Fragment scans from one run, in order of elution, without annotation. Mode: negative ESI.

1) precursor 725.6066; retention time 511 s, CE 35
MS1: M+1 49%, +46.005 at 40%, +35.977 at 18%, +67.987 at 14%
725.6113,"1000"|279.2333,"507"|679.5692,"286"|100.9337,"169"|158.9757,"167"|295.2272,"112"|608.3306,"74"|687.6774,"73"|90.0000,"57"|292.1551,"56"

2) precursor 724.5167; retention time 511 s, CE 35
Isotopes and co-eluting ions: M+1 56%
158.9757,"1000"|100.9337,"718"|115.9208,"410"|678.6038,"134"|94.1178,"115"|115.9168,"108"|150.8661,"103"|193.9023,"100"|427.9964,"98"|92.0662,"91"

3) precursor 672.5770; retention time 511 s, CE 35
626.5715,"1000"|592.4756,"315"|626.4075,"275"|340.9698,"208"|151.9296,"207"|356.1863,"207"|340.9929,"200"|481.6689,"197"|108.9053,"183"|295.8719,"180"

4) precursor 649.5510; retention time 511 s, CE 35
481.2963,"1000"|230.7339,"843"|452.2088,"823"|553.1196,"812"|82.9574,"811"|580.5413,"773"|246.7528,"688"

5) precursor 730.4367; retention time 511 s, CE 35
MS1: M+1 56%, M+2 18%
685.4388,"1000"|553.3411,"765"|595.3879,"662"|463.2902,"561"|462.2875,"317"|552.3376,"156"|594.3849,"67"|448.2833,"67"|114.0142,"63"|349.3193,"54"

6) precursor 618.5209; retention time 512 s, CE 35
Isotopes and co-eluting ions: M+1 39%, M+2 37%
482.2979,"1000"|572.3462,"919"|582.5455,"689"|618.5211,"623"|480.2949,"542"|481.2991,"323"|533.8160,"271"|488.4771,"250"|215.9748,"229"|89.9253,"226"

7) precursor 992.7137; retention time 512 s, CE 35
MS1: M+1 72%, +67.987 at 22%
992.7129,"1000"|830.6575,"186"|602.4489,"82"|598.4395,"75"|691.0734,"73"|369.8701,"73"|339.7308,"64"|481.3721,"63"|480.3935,"62"|228.8842,"60"

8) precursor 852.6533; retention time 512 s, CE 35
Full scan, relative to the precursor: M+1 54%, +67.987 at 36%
806.6485,"1000"|284.1431,"188"|454.8168,"187"|847.2580,"181"|542.8994,"174"|230.0319,"169"|533.1659,"163"|326.8027,"160"|173.1008,"157"

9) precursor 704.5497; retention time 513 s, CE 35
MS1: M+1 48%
139.0072,"1000"|96.9600,"169"|430.2362,"100"|194.0820,"89"|289.2359,"86"|128.9175,"86"|652.9979,"85"|104.0031,"84"|107.8854,"83"

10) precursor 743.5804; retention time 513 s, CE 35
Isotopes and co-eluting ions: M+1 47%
697.3822,"1000"|697.6142,"563"|338.2310,"482"|545.0175,"399"|654.3152,"395"|427.2328,"392"|252.1220,"366"|415.7713,"364"|162.1852,"281"|120.8827,"220"

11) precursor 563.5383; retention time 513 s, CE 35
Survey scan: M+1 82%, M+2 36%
308.2949,"1000"|458.7055,"827"|395.3413,"757"|279.0395,"695"

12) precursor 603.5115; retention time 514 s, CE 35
603.5201,"1000"|562.1570,"831"|592.7249,"816"|430.0768,"759"|447.0909,"757"|81.0782,"724"|475.3626,"709"|243.9464,"704"|286.8635,"701"

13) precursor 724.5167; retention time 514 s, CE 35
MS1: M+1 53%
158.9757,"1000"|100.9337,"724"|115.9208,"588"|94.0167,"33"|156.9810,"31"|132.9288,"30"|108.0332,"29"

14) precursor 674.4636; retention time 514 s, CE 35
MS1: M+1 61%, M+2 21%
558.4092,"1000"|674.4623,"558"|628.5762,"222"|261.1302,"121"|543.3859,"91"|638.5715,"59"|257.1537,"49"|97.0090,"33"|269.8416,"33"|80.0576,"32"

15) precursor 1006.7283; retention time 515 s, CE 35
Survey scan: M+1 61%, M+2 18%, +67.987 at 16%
1006.7281,"1000"|844.6760,"232"|616.4683,"125"|602.4539,"44"|111.8622,"22"|259.0207,"21"|942.7873,"16"|111.8578,"15"|928.5851,"12"|980.0535,"12"

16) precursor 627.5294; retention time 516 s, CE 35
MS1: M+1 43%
83.9233,"1000"|220.0121,"997"|101.9804,"992"|196.9298,"975"|166.1073,"968"|108.0425,"950"|188.1662,"944"|147.1301,"920"|431.8737,"889"|104.9165,"827"

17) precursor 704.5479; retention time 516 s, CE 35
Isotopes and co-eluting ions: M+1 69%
139.0072,"1000"|96.9599,"131"|112.9857,"108"|643.1816,"104"|109.9528,"99"|524.2176,"99"|133.0137,"98"|180.1796,"97"|183.0083,"97"|319.9858,"97"

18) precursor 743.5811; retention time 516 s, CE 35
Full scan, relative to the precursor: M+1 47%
697.6159,"1000"|697.3827,"885"|535.1927,"328"|423.9901,"314"|483.4763,"269"|505.1145,"260"|413.2151,"256"|199.8223,"249"|153.0074,"214"|207.0203,"213"

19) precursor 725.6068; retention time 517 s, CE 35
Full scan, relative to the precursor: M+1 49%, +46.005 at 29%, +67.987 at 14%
725.6122,"1000"|100.9337,"279"|279.2338,"254"|158.9758,"236"|115.9208,"149"|101.9337,"71"|295.2278,"65"|159.9755,"62"|116.9207,"42"|296.2337,"39"

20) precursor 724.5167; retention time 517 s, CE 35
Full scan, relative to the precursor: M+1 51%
158.9758,"1000"|100.9337,"743"|115.9209,"542"|661.4500,"57"|246.0355,"49"|678.6115,"48"|506.4014,"41"|466.8961,"39"|99.9255,"39"|522.4188,"38"

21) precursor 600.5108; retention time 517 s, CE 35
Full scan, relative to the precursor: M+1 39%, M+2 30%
600.5119,"1000"|554.3680,"287"|464.2746,"267"|156.8228,"148"|371.9615,"125"|374.8055,"124"|304.3564,"117"|98.0371,"111"

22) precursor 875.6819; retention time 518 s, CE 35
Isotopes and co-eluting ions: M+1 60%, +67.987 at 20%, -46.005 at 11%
815.6616,"1000"|168.0421,"182"|761.6024,"104"|112.9849,"70"|807.6039,"49"|697.3805,"39"|810.8450,"36"|591.8521,"35"|739.6202,"35"|417.9027,"33"

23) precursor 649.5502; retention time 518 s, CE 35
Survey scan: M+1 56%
84.0086,"1000"|564.5378,"769"|406.8353,"726"|408.4898,"687"|374.3124,"685"|99.0423,"672"|117.0031,"663"|537.5865,"628"|533.0598,"624"|85.8955,"542"

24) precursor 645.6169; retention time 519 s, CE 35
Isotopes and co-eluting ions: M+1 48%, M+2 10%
645.6169,"1000"|627.6061,"6"|599.3785,"5"

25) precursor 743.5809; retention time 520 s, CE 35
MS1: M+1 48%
697.3815,"1000"|697.6134,"461"|629.3854,"344"|739.7084,"339"|672.3781,"338"|433.2263,"337"|397.2091,"336"|586.2967,"329"|463.3864,"319"|424.1906,"302"

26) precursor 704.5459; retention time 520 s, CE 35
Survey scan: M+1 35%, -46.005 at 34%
112.9857,"1000"|139.0073,"986"|551.7300,"420"|96.9600,"404"|295.8683,"398"|635.3243,"395"|425.6947,"370"|89.0753,"341"|254.0856,"333"|312.9585,"317"

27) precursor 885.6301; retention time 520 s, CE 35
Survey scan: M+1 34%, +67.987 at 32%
757.6212,"1000"|112.9849,"803"|315.0483,"551"|431.0446,"539"|279.8430,"539"|299.1815,"530"|885.6432,"525"|498.1354,"507"|504.0739,"495"|231.9840,"494"

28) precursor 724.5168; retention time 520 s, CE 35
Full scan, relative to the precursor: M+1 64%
158.9757,"1000"|100.9337,"667"|115.9209,"619"|112.9860,"118"|154.8281,"112"|132.9826,"109"|87.9002,"102"|123.1518,"100"

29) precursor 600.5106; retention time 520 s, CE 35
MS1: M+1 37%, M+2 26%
554.3698,"1000"|268.7016,"454"|304.1721,"448"|295.0576,"432"|579.7487,"427"|208.9593,"347"

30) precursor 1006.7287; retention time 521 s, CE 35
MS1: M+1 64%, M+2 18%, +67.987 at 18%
1006.7283,"1000"|844.6765,"196"|616.4682,"80"|602.4528,"75"|259.0205,"23"|111.8623,"22"|764.5057,"16"|942.7904,"14"|778.5226,"14"|111.8578,"13"

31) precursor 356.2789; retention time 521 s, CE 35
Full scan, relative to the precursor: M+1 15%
356.2794,"1000"|85.9879,"51"|207.9821,"41"|232.0977,"38"|116.0944,"33"

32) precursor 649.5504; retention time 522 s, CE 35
399.9821,"1000"|263.7636,"986"|196.0580,"918"|243.7421,"837"|189.0226,"827"|403.2003,"814"|112.9748,"771"

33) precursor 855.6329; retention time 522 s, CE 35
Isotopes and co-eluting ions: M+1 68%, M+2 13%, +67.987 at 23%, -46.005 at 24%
797.6505,"1000"|504.4367,"166"|139.0061,"155"|168.0420,"145"|404.8467,"133"|282.2504,"119"|221.8010,"106"|276.9286,"105"|174.8398,"93"|123.1569,"85"

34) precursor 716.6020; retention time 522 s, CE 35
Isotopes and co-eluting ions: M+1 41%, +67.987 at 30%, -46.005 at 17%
670.6020,"1000"|374.2921,"338"|118.0511,"93"|130.0511,"80"|267.2335,"55"|100.0405,"24"|670.4990,"22"|338.2704,"22"|308.2599,"21"|255.2334,"19"

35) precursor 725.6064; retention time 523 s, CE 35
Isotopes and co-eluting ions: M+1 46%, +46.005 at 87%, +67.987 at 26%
725.6119,"1000"|279.2337,"171"|653.5905,"49"|158.9758,"30"|100.9335,"29"|679.6135,"26"|707.5988,"23"|556.0890,"23"|286.0461,"20"|245.2030,"20"

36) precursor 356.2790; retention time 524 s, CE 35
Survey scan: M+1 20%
356.2795,"1000"|146.8696,"139"|257.8027,"136"|214.8885,"133"|211.2569,"124"

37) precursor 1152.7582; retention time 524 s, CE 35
1106.7535,"1000"|385.7130,"430"|371.1461,"344"|293.7470,"322"|699.7507,"306"|364.6664,"303"|217.9871,"266"|144.9590,"228"

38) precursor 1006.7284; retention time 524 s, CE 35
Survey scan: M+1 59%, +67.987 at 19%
1006.7270,"1000"|844.6776,"172"|616.4680,"74"|602.4512,"47"|960.7015,"27"|111.8620,"25"|942.7840,"24"|111.8580,"19"|372.8478,"18"|703.6530,"17"

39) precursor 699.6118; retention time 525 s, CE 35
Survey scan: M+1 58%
653.5942,"1000"|457.7913,"522"|193.0332,"513"|235.7988,"512"|338.2895,"502"|654.5495,"485"|98.0244,"468"

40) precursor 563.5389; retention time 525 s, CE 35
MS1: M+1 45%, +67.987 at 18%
283.2632,"1000"|281.2469,"479"|475.6866,"382"|112.9849,"310"|199.8109,"269"|393.1587,"246"|96.1335,"245"

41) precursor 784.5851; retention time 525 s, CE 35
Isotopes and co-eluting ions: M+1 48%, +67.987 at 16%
295.2626,"1000"|784.5836,"578"|112.9849,"92"|506.3234,"32"|670.5948,"24"|714.0524,"13"|154.0264,"11"|607.5014,"10"

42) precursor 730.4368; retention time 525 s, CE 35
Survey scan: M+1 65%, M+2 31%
685.4378,"1000"|553.3408,"802"|595.3877,"670"|463.2903,"612"|462.2888,"318"|552.3381,"212"|594.3841,"78"|448.2801,"71"|375.2391,"67"|629.4492,"56"

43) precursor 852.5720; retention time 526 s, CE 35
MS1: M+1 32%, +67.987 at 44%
295.2625,"1000"|784.5831,"701"|112.9850,"139"|267.0744,"77"|363.9321,"76"|162.1999,"65"|126.9546,"61"|124.9693,"56"

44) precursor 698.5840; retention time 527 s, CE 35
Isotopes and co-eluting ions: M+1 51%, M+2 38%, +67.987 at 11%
698.5887,"1000"|652.5918,"355"|532.1007,"116"|497.8830,"107"|301.2753,"97"|566.0462,"97"|331.2313,"96"|138.9330,"92"|142.0334,"91"|140.1165,"86"

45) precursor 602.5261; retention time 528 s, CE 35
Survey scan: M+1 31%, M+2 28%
602.5225,"1000"|177.9963,"636"|198.1410,"628"|152.0629,"619"|537.6701,"607"|343.8668,"593"|491.7377,"581"|390.1335,"565"|548.1007,"553"

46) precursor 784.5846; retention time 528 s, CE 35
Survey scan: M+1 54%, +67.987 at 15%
295.2625,"1000"|784.5833,"625"|112.9850,"46"|506.3250,"39"|428.3325,"36"|777.7797,"34"|538.5239,"31"|266.9435,"30"|395.4665,"29"|229.1543,"28"

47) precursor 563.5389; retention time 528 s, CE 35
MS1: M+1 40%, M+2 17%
283.2632,"1000"|281.2463,"371"|139.0433,"348"|290.9740,"324"|284.9301,"321"|85.0811,"307"|241.9078,"298"|95.8728,"286"|197.0307,"282"

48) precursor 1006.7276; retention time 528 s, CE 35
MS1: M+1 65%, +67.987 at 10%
845.6793,"1000"|603.4596,"413"|710.4579,"329"|617.4675,"329"|400.9487,"328"|460.9740,"322"|598.4531,"300"|391.2361,"275"|192.8957,"273"|192.1146,"268"

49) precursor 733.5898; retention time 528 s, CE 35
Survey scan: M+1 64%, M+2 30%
697.6154,"1000"|687.5759,"696"|627.5189,"513"|687.4305,"406"|597.3823,"254"|733.5967,"165"|374.2874,"163"|555.3351,"153"|609.7789,"152"|671.2372,"141"

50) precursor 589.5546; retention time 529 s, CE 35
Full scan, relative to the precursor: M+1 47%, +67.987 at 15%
309.2780,"1000"|281.2471,"618"|450.1768,"601"|553.4207,"574"|134.9823,"565"|317.2417,"550"|184.0522,"536"|100.9374,"534"

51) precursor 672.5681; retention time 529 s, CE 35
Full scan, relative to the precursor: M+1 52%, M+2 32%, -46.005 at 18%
672.5741,"1000"|103.0836,"708"|142.1135,"661"|554.4456,"650"|242.0272,"618"|176.9842,"600"|135.9345,"534"

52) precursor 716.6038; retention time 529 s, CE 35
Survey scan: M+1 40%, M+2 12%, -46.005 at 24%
670.6019,"1000"|374.2923,"301"|118.0510,"78"|130.0510,"51"|525.5505,"48"|478.1870,"46"|296.0945,"45"|255.2346,"44"|309.9907,"44"|207.7849,"42"

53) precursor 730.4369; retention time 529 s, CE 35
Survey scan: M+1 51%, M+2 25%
685.4386,"1000"|553.3403,"684"|463.2899,"584"|595.3876,"577"|462.2883,"434"|552.3383,"146"|594.3865,"142"|369.7876,"67"|335.2551,"62"|522.7374,"60"

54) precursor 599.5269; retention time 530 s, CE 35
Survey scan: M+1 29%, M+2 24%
463.2736,"1000"|297.2308,"313"|148.8668,"311"|364.1819,"288"|364.0629,"276"|174.9553,"275"|273.8256,"267"

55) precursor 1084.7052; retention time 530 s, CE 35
970.7153,"1000"|112.9848,"534"|858.2463,"355"|475.2188,"338"|208.0751,"290"|336.1425,"288"|194.8675,"277"|165.8526,"241"|149.1489,"233"|104.1262,"187"

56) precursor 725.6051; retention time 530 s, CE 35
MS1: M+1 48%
725.6059,"1000"|279.2318,"617"|112.9851,"29"|427.3543,"27"|661.5840,"25"|439.6658,"23"|200.2297,"23"|662.4243,"21"|295.2270,"21"|106.1469,"21"

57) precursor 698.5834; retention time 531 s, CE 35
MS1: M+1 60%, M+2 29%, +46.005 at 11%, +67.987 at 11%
653.5946,"1000"|350.8288,"409"|235.1029,"286"|386.1394,"279"|578.2593,"262"|608.0471,"255"|314.9144,"235"|88.9881,"231"|147.1555,"228"|117.0091,"226"

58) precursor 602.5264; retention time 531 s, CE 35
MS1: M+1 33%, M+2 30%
173.4084,"1000"|602.5269,"260"|107.7333,"200"|115.8276,"98"|125.6599,"95"|104.2633,"94"|306.3022,"94"|89.6856,"92"|223.6729,"88"|95.1456,"86"

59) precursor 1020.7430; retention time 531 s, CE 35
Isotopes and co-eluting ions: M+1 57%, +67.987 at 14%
1020.7420,"1000"|858.6922,"202"|616.4692,"103"|259.0212,"39"|630.4861,"38"|269.2469,"25"|570.5165,"18"|891.8783,"17"|956.8214,"17"|664.3885,"17"

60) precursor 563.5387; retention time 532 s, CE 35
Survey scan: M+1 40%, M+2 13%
283.2632,"1000"|519.4854,"335"|240.0692,"267"|438.8277,"255"|306.8549,"245"|275.2096,"239"|314.8879,"238"

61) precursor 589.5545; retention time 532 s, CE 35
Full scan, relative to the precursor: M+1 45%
527.5294,"1000"|309.2801,"845"|438.4419,"615"|545.5403,"611"|98.9926,"600"|86.0118,"597"|496.8609,"542"|120.0090,"523"

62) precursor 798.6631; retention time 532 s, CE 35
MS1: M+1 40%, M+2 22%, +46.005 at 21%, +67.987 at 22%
556.4387,"1000"|798.6635,"986"|241.2159,"209"|620.4079,"172"|752.5038,"114"|297.3359,"70"|112.9851,"69"|539.6500,"64"|574.2790,"64"|371.3193,"61"

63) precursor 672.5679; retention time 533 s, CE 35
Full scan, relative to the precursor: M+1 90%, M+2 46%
672.5658,"1000"|484.1515,"372"|450.2303,"344"|238.1102,"338"|94.8944,"303"|100.0309,"289"

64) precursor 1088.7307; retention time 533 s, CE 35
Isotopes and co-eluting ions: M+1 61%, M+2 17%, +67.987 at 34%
1020.7437,"1000"|858.6925,"251"|616.4686,"76"|878.0261,"66"|311.7949,"53"|859.6100,"52"|503.8414,"52"|291.1981,"51"|664.1566,"51"|182.1873,"41"

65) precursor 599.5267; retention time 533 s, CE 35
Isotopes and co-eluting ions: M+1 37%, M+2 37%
463.2720,"1000"|553.3210,"396"|599.5328,"267"|386.8808,"259"|99.9749,"252"|214.9638,"249"|396.3622,"244"|156.9821,"241"|557.4982,"238"|87.8874,"236"

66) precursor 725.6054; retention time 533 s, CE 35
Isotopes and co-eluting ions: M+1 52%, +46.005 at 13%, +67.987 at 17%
725.6122,"1000"|279.2338,"596"|679.6134,"113"|412.7587,"97"|196.2416,"88"|257.1079,"84"|528.2596,"83"|324.7787,"82"|227.1952,"81"|223.9464,"81"

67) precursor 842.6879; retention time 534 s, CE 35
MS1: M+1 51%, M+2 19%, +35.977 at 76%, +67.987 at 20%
842.6869,"1000"|374.2349,"654"|600.4637,"208"|796.5587,"116"|332.2242,"81"|778.5472,"58"|241.2157,"30"|777.1249,"22"|796.6382,"20"|669.7987,"20"

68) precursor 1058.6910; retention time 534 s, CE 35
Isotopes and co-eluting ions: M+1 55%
944.6951,"1000"|389.3124,"785"|974.9551,"753"|707.5541,"730"|112.9849,"729"|637.8617,"728"|617.4805,"706"|722.2603,"694"|864.3685,"662"|134.9644,"469"

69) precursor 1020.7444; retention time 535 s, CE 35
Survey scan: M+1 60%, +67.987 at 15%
1020.7435,"1000"|858.6918,"198"|616.4685,"81"|630.4854,"55"|259.0206,"30"|477.9737,"14"|285.1692,"12"|247.2939,"11"|658.5521,"11"|161.9713,"10"

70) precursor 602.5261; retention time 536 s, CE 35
173.4080,"1000"|326.4376,"102"|317.0953,"93"|523.6183,"93"|110.1786,"88"|76.7182,"86"|90.7831,"81"

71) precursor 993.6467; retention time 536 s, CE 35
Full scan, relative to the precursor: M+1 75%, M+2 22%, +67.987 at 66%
797.6526,"1000"|112.9849,"912"|715.9887,"369"|525.9756,"281"|102.0823,"176"|98.1133,"136"

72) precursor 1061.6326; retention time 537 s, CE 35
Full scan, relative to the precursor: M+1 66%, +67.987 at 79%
112.9850,"1000"|1015.8188,"494"|439.5300,"402"|284.1863,"377"|288.1190,"376"|423.4675,"364"|432.4524,"352"|165.0096,"295"|130.8960,"254"

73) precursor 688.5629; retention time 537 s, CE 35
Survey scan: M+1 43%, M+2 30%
652.5852,"1000"|688.5616,"526"|552.3338,"312"|642.5900,"300"|642.3826,"193"|462.2836,"172"|355.3194,"102"|309.3143,"97"|398.3608,"65"|253.2166,"37"

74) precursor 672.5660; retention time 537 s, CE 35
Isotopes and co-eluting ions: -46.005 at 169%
476.0710,"1000"|492.7060,"998"|322.3185,"952"|646.5076,"948"|207.1128,"936"|494.3135,"876"|431.1510,"855"|468.4435,"842"|97.0060,"810"|354.0012,"800"

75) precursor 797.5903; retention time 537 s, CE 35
619.4040,"1000"|751.4991,"732"|679.4650,"298"|797.5851,"288"|232.7682,"238"|218.7448,"225"|158.9422,"221"|210.2416,"213"|183.0509,"210"|100.9329,"177"

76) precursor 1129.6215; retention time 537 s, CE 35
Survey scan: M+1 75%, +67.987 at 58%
112.9848,"1000"|254.8804,"481"|248.9583,"458"|145.1862,"361"|123.9332,"332"|112.1082,"311"

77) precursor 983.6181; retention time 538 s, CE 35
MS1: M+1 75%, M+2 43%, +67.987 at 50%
797.6500,"1000"|102.9562,"667"|819.3047,"512"|199.1305,"431"|350.8535,"429"|174.9067,"425"|196.7930,"378"|104.9083,"349"

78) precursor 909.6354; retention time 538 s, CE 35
173.4021,"1000"|173.4113,"674"|96.9594,"121"|624.1971,"97"|618.9876,"94"|285.6541,"85"|186.6633,"77"|143.5476,"76"|118.4518,"73"|134.2342,"65"

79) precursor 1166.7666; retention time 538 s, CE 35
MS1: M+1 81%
818.4282,"1000"|1042.4165,"971"|342.8725,"945"|254.2749,"924"|180.0284,"920"|186.0939,"917"|371.7684,"884"|300.3061,"853"|157.9066,"852"|205.8430,"817"

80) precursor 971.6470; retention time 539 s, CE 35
360.8420,"1000"|227.7607,"843"|144.1314,"794"|154.1881,"740"|100.9415,"610"|131.9044,"597"|115.8756,"570"

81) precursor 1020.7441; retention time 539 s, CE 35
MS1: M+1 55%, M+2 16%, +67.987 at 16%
1020.7431,"1000"|858.6917,"183"|616.4680,"161"|630.4842,"39"|259.0207,"34"|778.5192,"24"|407.4133,"14"|206.1009,"13"|717.3185,"13"|690.0032,"13"

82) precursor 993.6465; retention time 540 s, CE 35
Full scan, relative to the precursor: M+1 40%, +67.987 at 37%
797.6522,"1000"|112.9849,"725"|180.9718,"293"|466.4488,"164"|652.5378,"146"|362.8562,"139"|400.3601,"139"|616.0956,"138"|526.4141,"137"|296.2046,"132"

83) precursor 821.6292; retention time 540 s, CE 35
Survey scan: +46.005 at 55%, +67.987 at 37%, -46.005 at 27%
771.6361,"1000"|168.0420,"102"|502.5742,"78"|736.9575,"76"|672.8915,"70"|611.0946,"69"|209.1633,"68"|168.9217,"62"|177.8002,"59"|160.0227,"56"

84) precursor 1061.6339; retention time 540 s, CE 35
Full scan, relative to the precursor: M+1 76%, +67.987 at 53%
112.9848,"1000"|859.4999,"579"|1060.1191,"524"|971.0610,"503"|295.0181,"498"|284.7151,"491"|544.7173,"466"|439.0432,"465"|186.9196,"458"|196.7798,"406"

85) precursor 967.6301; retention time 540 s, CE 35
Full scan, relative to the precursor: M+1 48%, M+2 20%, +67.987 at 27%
112.9849,"1000"|771.6371,"779"|180.9717,"379"|310.8025,"271"|524.0050,"258"|243.9421,"244"|185.9338,"207"|124.0097,"179"|116.0990,"147"

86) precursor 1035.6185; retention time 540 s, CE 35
112.9850,"1000"|270.2505,"893"|525.4353,"492"|460.3651,"479"|269.2473,"466"|278.0355,"442"|716.5044,"433"|137.0837,"343"|128.1593,"297"|114.9061,"247"

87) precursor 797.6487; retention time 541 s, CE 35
619.4054,"1000"|751.5015,"765"|158.9749,"332"|282.9075,"238"|115.9203,"201"|131.0831,"193"|156.1050,"191"|147.0844,"190"|117.8957,"160"|117.9837,"158"

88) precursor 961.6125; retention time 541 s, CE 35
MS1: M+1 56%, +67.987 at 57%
174.9551,"1000"|146.9603,"522"|473.4404,"240"|863.9481,"227"|337.7574,"199"|563.5723,"199"|702.5909,"198"|518.1246,"182"|423.4862,"177"|265.2089,"171"

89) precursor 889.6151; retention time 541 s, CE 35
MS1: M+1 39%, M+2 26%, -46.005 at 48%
843.6712,"1000"|771.6343,"375"|439.3918,"234"|347.0667,"211"|463.4442,"201"|576.4708,"201"|565.2760,"187"|372.7975,"182"|102.9560,"175"|156.0818,"171"

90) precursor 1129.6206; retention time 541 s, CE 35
1058.4183,"1000"|928.2481,"957"|1062.9618,"902"|482.5522,"895"|513.7070,"846"|645.4041,"829"|334.1228,"819"|1044.3947,"808"|555.3427,"779"|180.8218,"685"

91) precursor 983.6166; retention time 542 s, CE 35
357.1698,"1000"|869.3807,"996"|355.7977,"981"|606.8429,"905"|503.8583,"842"|366.8109,"841"|249.2599,"717"|291.7775,"716"|103.0649,"441"|99.1036,"389"

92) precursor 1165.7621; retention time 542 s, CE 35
1120.7699,"1000"|889.7846,"747"|281.2473,"737"|679.5582,"655"|152.9953,"644"|326.3967,"644"|819.0922,"614"|637.5236,"576"|549.5140,"562"|266.9880,"552"

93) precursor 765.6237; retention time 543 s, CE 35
629.5200,"1000"|719.5697,"820"|628.5209,"211"|627.5173,"211"|703.5363,"124"|125.0962,"92"|701.5565,"57"|611.5096,"47"|283.2621,"45"|719.3710,"44"

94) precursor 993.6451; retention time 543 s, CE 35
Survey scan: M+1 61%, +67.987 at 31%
797.6558,"1000"|112.9850,"748"|739.1968,"395"|471.8522,"365"|702.5509,"338"|655.0175,"325"|301.9333,"301"|344.9997,"284"|134.8432,"275"|141.8837,"265"

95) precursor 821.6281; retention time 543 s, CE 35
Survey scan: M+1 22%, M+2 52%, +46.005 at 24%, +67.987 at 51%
771.6362,"1000"|168.0421,"121"|560.3676,"54"|626.9597,"49"|667.6385,"49"|751.1786,"45"|195.0740,"45"|351.0321,"43"|387.0204,"40"|177.0221,"40"

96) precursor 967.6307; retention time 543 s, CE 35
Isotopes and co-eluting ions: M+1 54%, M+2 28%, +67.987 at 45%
112.9849,"1000"|771.6356,"853"|365.7514,"266"|359.9620,"229"|239.0756,"217"|112.9887,"177"|174.1478,"171"|132.0311,"167"

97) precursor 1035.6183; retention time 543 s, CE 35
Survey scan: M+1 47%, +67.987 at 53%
112.9849,"1000"|516.2231,"537"|627.0585,"530"|636.0135,"463"|242.0543,"382"|172.8793,"367"|149.0769,"329"|140.1163,"289"|106.0160,"251"

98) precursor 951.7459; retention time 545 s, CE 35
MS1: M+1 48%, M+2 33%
173.4040,"1000"|173.4132,"137"|389.5063,"85"|220.8325,"72"|224.0022,"71"|185.2028,"63"|210.3167,"56"|186.3512,"55"|124.2176,"54"|120.6507,"49"

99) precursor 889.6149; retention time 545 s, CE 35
843.6714,"1000"|446.3690,"243"|202.9459,"177"|133.0984,"128"|103.0903,"105"|102.0488,"96"

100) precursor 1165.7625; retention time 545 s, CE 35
551.0417,"1000"|844.2569,"939"|517.8079,"891"|800.2501,"888"|577.3649,"830"|498.1178,"788"|239.9831,"749"|187.9663,"730"|242.7294,"709"|157.1459,"660"

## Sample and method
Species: Homo sapiens
Mass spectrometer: Obitrap ID-X Tribrid
Study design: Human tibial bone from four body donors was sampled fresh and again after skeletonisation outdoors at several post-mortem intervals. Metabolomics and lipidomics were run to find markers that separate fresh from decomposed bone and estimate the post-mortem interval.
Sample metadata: clinical group: deceased body donor; material: tibial bone; method: HILIC, negative ESI, metabolomics; decomposition stage: Skeletonised; time: 872 days post-mortem
Title: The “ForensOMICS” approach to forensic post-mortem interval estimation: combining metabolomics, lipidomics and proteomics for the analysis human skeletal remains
